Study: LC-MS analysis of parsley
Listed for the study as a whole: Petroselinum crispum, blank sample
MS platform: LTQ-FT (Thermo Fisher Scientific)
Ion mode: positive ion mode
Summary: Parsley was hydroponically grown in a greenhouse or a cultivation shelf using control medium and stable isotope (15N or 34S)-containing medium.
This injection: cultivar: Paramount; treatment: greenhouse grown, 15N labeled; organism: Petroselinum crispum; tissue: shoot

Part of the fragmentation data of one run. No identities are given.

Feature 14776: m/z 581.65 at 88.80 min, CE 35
M/Z | Abund
563.38 | 1000
545.22 | 579
521.42 | 455
395.36 | 286
479.34 | 268
523.56 | 228
355.02 | 211
497.41 | 191
519.07 | 187
564.70 | 179

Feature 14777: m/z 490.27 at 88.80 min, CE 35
M/Z | Abund
382.99 | 1000
472.67 | 427
382.37 | 411
471.77 | 198
454.51 | 180
237.04 | 143
252.76 | 106
165.04 | 103
423.40 | 92
380.13 | 82

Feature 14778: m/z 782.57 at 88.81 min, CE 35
M/Z | Abund
460.32 | 1000
494.21 | 880
577.60 | 879
766.43 | 852
704.60 | 596
757.73 | 592
767.21 | 432
503.08 | 395
645.51 | 369
401.08 | 356

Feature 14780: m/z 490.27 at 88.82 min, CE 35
M/Z | Abund
382.85 | 1000
472.82 | 260
455.06 | 158
237.04 | 134
365.14 | 78
165.13 | 76
368.61 | 66
296.55 | 53
340.35 | 50
254.90 | 49

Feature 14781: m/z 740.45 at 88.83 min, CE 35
M/Z | Abund
722.00 | 1000
687.31 | 995
722.88 | 856
714.27 | 711
705.13 | 621
550.31 | 541
480.47 | 438
311.21 | 398
377.42 | 353
624.82 | 352

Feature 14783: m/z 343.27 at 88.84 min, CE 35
M/Z | Abund
325.37 | 1000
324.71 | 139
307.29 | 86
314.41 | 76
301.31 | 47
297.18 | 41
315.42 | 34
205.08 | 23
249.27 | 23

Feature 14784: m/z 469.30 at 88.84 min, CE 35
M/Z | Abund
451.20 | 1000
327.35 | 576
297.25 | 105
409.28 | 71
411.20 | 69
235.20 | 68
439.03 | 61
451.80 | 61
407.45 | 57
371.18 | 51

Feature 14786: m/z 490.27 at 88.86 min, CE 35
M/Z | Abund
382.89 | 1000
454.81 | 279
472.72 | 256
382.17 | 163
237.19 | 157
471.92 | 148
380.99 | 129
165.01 | 94
412.83 | 91
280.78 | 84

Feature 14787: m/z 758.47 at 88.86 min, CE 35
M/Z | Abund
461.36 | 1000
740.52 | 393
529.28 | 320
605.29 | 289
442.94 | 251
511.13 | 244
405.63 | 189
686.35 | 187
576.25 | 184
229.01 | 155

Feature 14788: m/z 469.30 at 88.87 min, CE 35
M/Z | Abund
451.14 | 1000
327.29 | 785
351.15 | 147
428.10 | 91
339.33 | 75
411.28 | 70
423.30 | 68
367.32 | 65
233.23 | 61
237.06 | 59

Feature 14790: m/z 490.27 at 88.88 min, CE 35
M/Z | Abund
384.06 | 1000
383.18 | 991
473.23 | 918
473.95 | 296
381.84 | 240
297.28 | 218
433.34 | 198
341.06 | 165
431.21 | 159
403.09 | 156

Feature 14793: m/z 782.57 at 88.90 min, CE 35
M/Z | Abund
503.45 | 1000
709.46 | 620
765.48 | 499
568.97 | 444
449.46 | 379
766.34 | 303
477.39 | 301
764.86 | 267
577.53 | 257
271.19 | 249

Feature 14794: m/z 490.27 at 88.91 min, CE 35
M/Z | Abund
383.93 | 1000
473.26 | 667
383.14 | 588
474.10 | 337
456.02 | 199
238.07 | 168
382.08 | 156
297.27 | 142
296.65 | 137
455.15 | 133

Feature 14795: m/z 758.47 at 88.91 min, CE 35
M/Z | Abund
461.40 | 1000
529.45 | 409
740.46 | 220
475.58 | 217
628.17 | 211
307.32 | 151
511.35 | 141
605.30 | 136
623.57 | 121
443.12 | 115

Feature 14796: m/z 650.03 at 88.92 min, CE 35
M/Z | Abund
631.33 | 1000
589.52 | 468
386.05 | 391
593.51 | 307
560.33 | 306
399.03 | 287
506.82 | 253
445.22 | 228
575.59 | 199
475.17 | 198

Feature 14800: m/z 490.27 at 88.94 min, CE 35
M/Z | Abund
383.97 | 1000
473.64 | 471
382.71 | 418
455.90 | 224
381.10 | 201
165.06 | 122
472.98 | 97
433.35 | 93
238.17 | 93
325.72 | 82

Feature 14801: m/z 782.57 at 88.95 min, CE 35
M/Z | Abund
765.20 | 1000
503.55 | 583
635.76 | 542
547.26 | 521
653.31 | 447
449.26 | 438
611.60 | 434
379.48 | 393
637.18 | 380
451.43 | 344

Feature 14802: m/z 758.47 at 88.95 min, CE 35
M/Z | Abund
461.47 | 1000
529.41 | 451
740.63 | 376
547.33 | 302
605.34 | 228
307.21 | 202
387.41 | 166
542.68 | 149
479.42 | 133
559.92 | 122

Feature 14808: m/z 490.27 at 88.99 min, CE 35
M/Z | Abund
384.95 | 1000
382.99 | 888
474.49 | 643
384.16 | 413
457.16 | 356
370.97 | 219
239.15 | 218
298.22 | 147
381.36 | 111
342.36 | 111

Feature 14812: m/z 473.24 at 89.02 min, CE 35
M/Z | Abund
455.36 | 1000
437.57 | 920
385.19 | 536
271.00 | 438
352.28 | 373
283.20 | 319
223.01 | 300
441.48 | 300
238.96 | 293
406.06 | 278

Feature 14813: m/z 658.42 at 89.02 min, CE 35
M/Z | Abund
461.32 | 1000
605.32 | 373
443.26 | 176
479.41 | 140
640.34 | 124
228.98 | 103
641.10 | 77
369.49 | 77
623.42 | 74
307.13 | 59

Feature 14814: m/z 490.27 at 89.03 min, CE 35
M/Z | Abund
385.05 | 1000
384.06 | 356
382.98 | 323
382.24 | 241
474.25 | 225
473.48 | 197
239.23 | 161
456.78 | 137
165.01 | 104
326.71 | 103

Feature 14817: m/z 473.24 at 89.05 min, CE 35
M/Z | Abund
455.43 | 1000
315.18 | 759
437.41 | 715
454.61 | 694
337.24 | 574
253.16 | 565
203.19 | 454
269.19 | 413
443.15 | 406
207.12 | 312

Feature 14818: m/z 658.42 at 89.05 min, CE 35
M/Z | Abund
461.42 | 1000
605.31 | 460
622.95 | 194
443.40 | 181
479.32 | 109
640.33 | 71
307.16 | 65
641.42 | 48
229.09 | 45
631.13 | 35

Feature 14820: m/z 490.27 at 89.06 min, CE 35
M/Z | Abund
384.95 | 1000
382.83 | 600
474.38 | 548
384.06 | 355
457.08 | 275
432.47 | 175
475.11 | 162
239.11 | 151
434.49 | 130
166.10 | 123

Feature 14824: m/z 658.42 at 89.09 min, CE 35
M/Z | Abund
461.39 | 1000
605.36 | 419
623.02 | 159
479.36 | 124
443.40 | 119
307.27 | 108
229.21 | 103
421.20 | 43
639.84 | 35
215.16 | 35

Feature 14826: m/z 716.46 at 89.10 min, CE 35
M/Z | Abund
680.95 | 1000
519.30 | 977
698.51 | 778
625.47 | 766
491.36 | 758
684.86 | 725
656.33 | 702
469.98 | 661
670.11 | 646
225.32 | 646

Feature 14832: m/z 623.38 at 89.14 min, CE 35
M/Z | Abund
605.34 | 1000
493.12 | 192
587.29 | 186
565.24 | 185
537.45 | 176
431.35 | 167
449.31 | 160
549.26 | 146
405.42 | 140
373.40 | 134

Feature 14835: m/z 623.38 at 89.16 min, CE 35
M/Z | Abund
605.24 | 1000
537.42 | 191
479.29 | 174
309.12 | 162
587.53 | 154
461.22 | 149
325.73 | 117
545.57 | 116
477.24 | 113
503.47 | 112

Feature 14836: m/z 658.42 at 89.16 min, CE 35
M/Z | Abund
462.34 | 1000
606.38 | 801
641.37 | 412
461.34 | 402
480.36 | 306
517.40 | 193
229.14 | 179
444.37 | 172
624.04 | 135
585.44 | 131
